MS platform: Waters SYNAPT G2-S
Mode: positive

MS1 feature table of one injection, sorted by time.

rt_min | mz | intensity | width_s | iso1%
1.33 | 187.108 | 3.3e3 | 5 | -
1.33 | 293.115 | 3.1e3 | 7 | -
1.33 | 399.126 | 2.9e3 | 7 | -
1.33 | 206.118 | 2.8e3 | 6 | -
1.33 | 188.092 | 2.2e3 | 3 | -
1.33 | 237.124 | 2.1e3 | 6 | -
1.33 | 244.129 | 1.8e3 | 8 | -
1.33 | 241.082 | 1.8e3 | 4 | -
1.33 | 289.088 | 1.6e3 | 7 | -
1.33 | 357.177 | 1.5e3 | 4 | -
1.35 | 167.073 | 8.4e3 | 7 | -
1.35 | 265.085 | 6.2e3 | 4 | -
1.35 | 174.149 | 5.8e3 | 5 | -
1.35 | 226.119 | 5.5e3 | 4 | -
1.35 | 322.106 | 2.9e3 | 4 | -
1.35 | 145.050 | 2.6e3 | 5 | -
1.35 | 299.121 | 2.0e3 | 4 | -
1.35 | 392.156 | 1.4e3 | 4 | -
1.35 | 219.079 | 1.4e3 | 6 | -
1.35 | 327.166 | 1.2e3 | 10 | -
1.35 | 179.071 | 1.2e3 | 6 | -
1.35 | 197.082 | 9.0e2 | 8 | -
1.35 | 270.145 | 7.2e2 | 11 | -
1.38 | 282.146 | 8.0e3 | 6 | -
1.38 | 584.267 | 5.5e3 | 6 | -
1.38 | 251.102 | 5.0e3 | 7 | -
1.38 | 167.081 | 5.0e3 | 6 | -
1.38 | 175.108 | 4.8e3 | 4 | -
1.38 | 286.177 | 3.4e3 | 6 | -
1.38 | 310.176 | 3.2e3 | 8 | -
1.38 | 139.087 | 3.1e3 | 6 | -
1.38 | 269.095 | 2.7e3 | 7 | -
1.38 | 185.092 | 2.5e3 | 5 | -
1.38 | 135.030 | 2.5e3 | 4 | -
1.38 | 130.087 | 2.3e3 | 7 | -
1.38 | 109.029 | 2.1e3 | 7 | -
1.38 | 129.103 | 1.9e3 | 10 | -
1.38 | 191.082 | 1.8e3 | 10 | -
1.38 | 194.081 | 1.8e3 | 21 | -
1.38 | 141.055 | 1.2e3 | 11 | -
1.38 | 288.108 | 1.0e3 | 7 | -
1.38 | 214.119 | 9.8e2 | 5 | -
1.38 | 206.092 | 9.6e2 | 8 | -
1.40 | 244.118 | 7.5e3 | 6 | -
1.40 | 196.097 | 6.9e3 | 5 | -
1.40 | 210.076 | 6.7e3 | 6 | -
1.40 | 153.103 | 4.5e3 | 6 | -
1.40 | 124.076 | 4.0e3 | 5 | -
1.40 | 198.077 | 3.9e3 | 10 | -
1.40 | 170.082 | 3.8e3 | 6 | -
1.40 | 178.087 | 3.3e3 | 5 | -
1.40 | 198.113 | 3.1e3 | 7 | -
1.40 | 174.092 | 2.8e3 | 7 | -
1.40 | 382.113 | 2.4e3 | 5 | -
1.40 | 144.047 | 2.3e3 | 5 | -
1.40 | 241.118 | 2.1e3 | 7 | -
1.40 | 168.102 | 1.8e3 | 6 | -
1.40 | 125.071 | 1.8e3 | 12 | -
1.40 | 271.074 | 1.5e3 | 6 | -
1.40 | 240.123 | 1.3e3 | 7 | -
1.40 | 270.097 | 1.3e3 | 9 | -
1.40 | 138.055 | 1.2e3 | 21 | -
1.40 | 186.076 | 1.1e3 | 8 | -
1.40 | 343.118 | 9.6e2 | 7 | -
1.40 | 253.118 | 9.3e2 | 14 | -
1.40 | 229.066 | 6.5e2 | 5 | -
1.41 | 194.104 | 7.1e3 | 5 | -
1.41 | 598.282 | 7.1e3 | 3 | -
1.41 | 268.165 | 7.0e3 | 4 | -
1.41 | 163.087 | 6.9e3 | 3 | -
1.41 | 162.022 | 6.0e3 | 3 | -
1.41 | 118.086 | 6.0e3 | 3 | -
1.41 | 230.102 | 5.4e3 | 4 | -
1.41 | 511.250 | 5.3e3 | 5 | -
1.41 | 553.261 | 4.7e3 | 4 | -
1.41 | 272.113 | 4.6e3 | 7 | -
1.41 | 136.040 | 3.3e3 | 5 | -
1.41 | 294.107 | 2.7e3 | 13 | -
1.41 | 284.161 | 2.7e3 | 6 | -
1.41 | 198.124 | 2.5e3 | 6 | -
1.41 | 190.053 | 2.1e3 | 10 | -
1.41 | 241.130 | 1.4e3 | 7 | -
1.41 | 296.111 | 1.3e3 | 8 | -
1.41 | 156.078 | 1.2e3 | 7 | -
1.41 | 247.075 | 1.2e3 | 9 | -
1.41 | 286.139 | 1.2e3 | 9 | -
1.41 | 256.130 | 7.8e2 | 6 | -
1.41 | 202.016 | 6.9e2 | 9 | -
1.43 | 150.058 | 7.3e3 | 4 | -
1.43 | 212.091 | 6.7e3 | 5 | -
1.43 | 211.108 | 4.5e3 | 8 | -
1.43 | 122.060 | 4.3e3 | 5 | -
1.43 | 213.088 | 4.2e3 | 4 | -
1.43 | 247.108 | 3.9e3 | 5 | -
1.43 | 215.139 | 2.9e3 | 9 | -
1.43 | 193.098 | 2.7e3 | 13 | -
1.43 | 336.119 | 2.0e3 | 5 | -
1.43 | 269.112 | 1.3e3 | 10 | -
1.43 | 317.085 | 1.1e3 | 9 | -
1.45 | 189.124 | 7.6e3 | 4 | -
1.45 | 290.150 | 7.2e3 | 6 | 23
1.45 | 180.102 | 5.8e3 | 4 | -
1.45 | 296.161 | 3.4e3 | 4 | -
1.45 | 245.096 | 2.8e3 | 7 | -
1.45 | 139.039 | 2.7e3 | 6 | -
1.45 | 257.113 | 2.5e3 | 9 | -
1.45 | 333.116 | 2.3e3 | 14 | -
1.45 | 331.150 | 2.0e3 | 10 | -
1.45 | 261.090 | 2.0e3 | 4 | -
1.45 | 324.191 | 1.6e3 | 3 | -
1.45 | 332.171 | 1.5e3 | 5 | -
1.45 | 111.044 | 1.3e3 | 14 | -
1.45 | 317.170 | 1.3e3 | 5 | -
1.45 | 202.086 | 1.0e3 | 6 | -
1.45 | 268.138 | 8.2e2 | 11 | -
1.47 | 261.144 | 7.5e3 | 5 | -
1.47 | 156.102 | 7.0e3 | 4 | -
1.47 | 315.155 | 6.8e3 | 4 | -
1.47 | 292.118 | 6.0e3 | 5 | -
1.47 | 244.062 | 5.7e3 | 4 | -
1.47 | 328.139 | 5.6e3 | 4 | -
1.47 | 190.087 | 5.5e3 | 5 | -
1.47 | 311.161 | 4.9e3 | 4 | -
1.47 | 204.068 | 4.5e3 | 6 | -
1.47 | 322.177 | 3.2e3 | 3 | -
1.47 | 408.186 | 3.1e3 | 4 | -
1.47 | 222.079 | 3.0e3 | 3 | -
1.47 | 264.124 | 3.0e3 | 6 | -
1.47 | 312.157 | 2.9e3 | 3 | -
1.47 | 360.129 | 2.9e3 | 6 | -
1.47 | 200.092 | 2.8e3 | 7 | -
1.47 | 214.107 | 2.4e3 | 11 | -
1.47 | 279.095 | 2.3e3 | 12 | -
1.47 | 149.061 | 2.3e3 | 6 | -
1.47 | 221.129 | 2.1e3 | 11 | -
1.47 | 294.181 | 2.0e3 | 9 | -
1.47 | 224.092 | 2.0e3 | 13 | -
1.47 | 219.134 | 1.4e3 | 8 | -
1.47 | 308.112 | 6.3e2 | 10 | -
1.48 | 209.092 | 8.5e3 | 4 | -
1.48 | 271.129 | 6.4e3 | 6 | -
1.48 | 323.160 | 5.7e3 | 6 | -
1.48 | 194.118 | 5.2e3 | 5 | -
1.48 | 256.118 | 4.8e3 | 5 | -
1.48 | 126.055 | 4.2e3 | 8 | -
1.48 | 164.071 | 3.7e3 | 4 | -
1.48 | 180.067 | 2.9e3 | 5 | -
1.48 | 175.087 | 1.8e3 | 4 | -
1.48 | 272.161 | 1.3e3 | 6 | -
1.48 | 182.118 | 1.2e3 | 11 | -
1.50 | 375.224 | 7.6e3 | 6 | -
1.50 | 225.124 | 6.6e3 | 6 | -
1.50 | 196.097 | 6.2e3 | 4 | -
1.50 | 183.066 | 6.1e3 | 5 | -
1.50 | 313.140 | 5.9e3 | 7 | -
1.50 | 340.187 | 5.9e3 | 4 | -
1.50 | 124.076 | 5.9e3 | 4 | -
1.50 | 309.144 | 5.7e3 | 4 | -
1.50 | 165.055 | 5.2e3 | 9 | -
1.50 | 159.030 | 4.5e3 | 6 | -
1.50 | 268.165 | 4.2e3 | 5 | -
1.50 | 112.076 | 4.1e3 | 4 | -
1.50 | 199.145 | 3.6e3 | 6 | -
1.50 | 176.072 | 3.5e3 | 5 | -
1.50 | 257.149 | 3.2e3 | 4 | -
1.50 | 326.171 | 2.7e3 | 7 | -
1.50 | 138.092 | 2.7e3 | 9 | -
1.50 | 122.026 | 2.4e3 | 6 | -
1.50 | 353.138 | 1.7e3 | 5 | -
1.50 | 179.118 | 1.6e3 | 9 | -
1.52 | 304.166 | 5.5e3 | 3 | -
1.52 | 170.082 | 5.0e3 | 5 | -
1.52 | 183.077 | 4.3e3 | 5 | -
1.52 | 301.139 | 3.9e3 | 6 | -
1.52 | 272.124 | 3.5e3 | 4 | -
1.52 | 200.037 | 3.0e3 | 6 | -
1.52 | 327.155 | 2.6e3 | 6 | -
1.52 | 317.128 | 2.1e3 | 5 | -
1.52 | 293.149 | 1.9e3 | 13 | -
1.52 | 218.082 | 1.7e3 | 13 | -
1.52 | 298.176 | 1.6e3 | 11 | -
1.52 | 324.157 | 1.4e3 | 7 | -
1.52 | 220.097 | 1.4e3 | 16 | -
1.52 | 303.157 | 9.3e2 | 6 | -
1.52 | 134.097 | 9.1e2 | 8 | -
1.52 | 213.161 | 9.0e2 | 8 | -
1.53 | 167.082 | 7.5e3 | 7 | -
1.53 | 336.156 | 7.3e3 | 4 | -
1.53 | 198.113 | 6.8e3 | 4 | -
1.53 | 154.087 | 6.2e3 | 4 | -
1.53 | 121.029 | 5.9e3 | 4 | -
1.53 | 296.161 | 4.8e3 | 4 | -
1.53 | 282.181 | 4.5e3 | 4 | -
1.53 | 216.088 | 3.7e3 | 4 | -
1.53 | 207.113 | 3.7e3 | 5 | -
1.53 | 238.108 | 2.1e3 | 9 | -
1.53 | 153.055 | 1.8e3 | 7 | -
1.53 | 165.103 | 1.7e3 | 8 | -
1.53 | 307.128 | 1.7e3 | 8 | -
1.53 | 216.123 | 1.3e3 | 11 | -
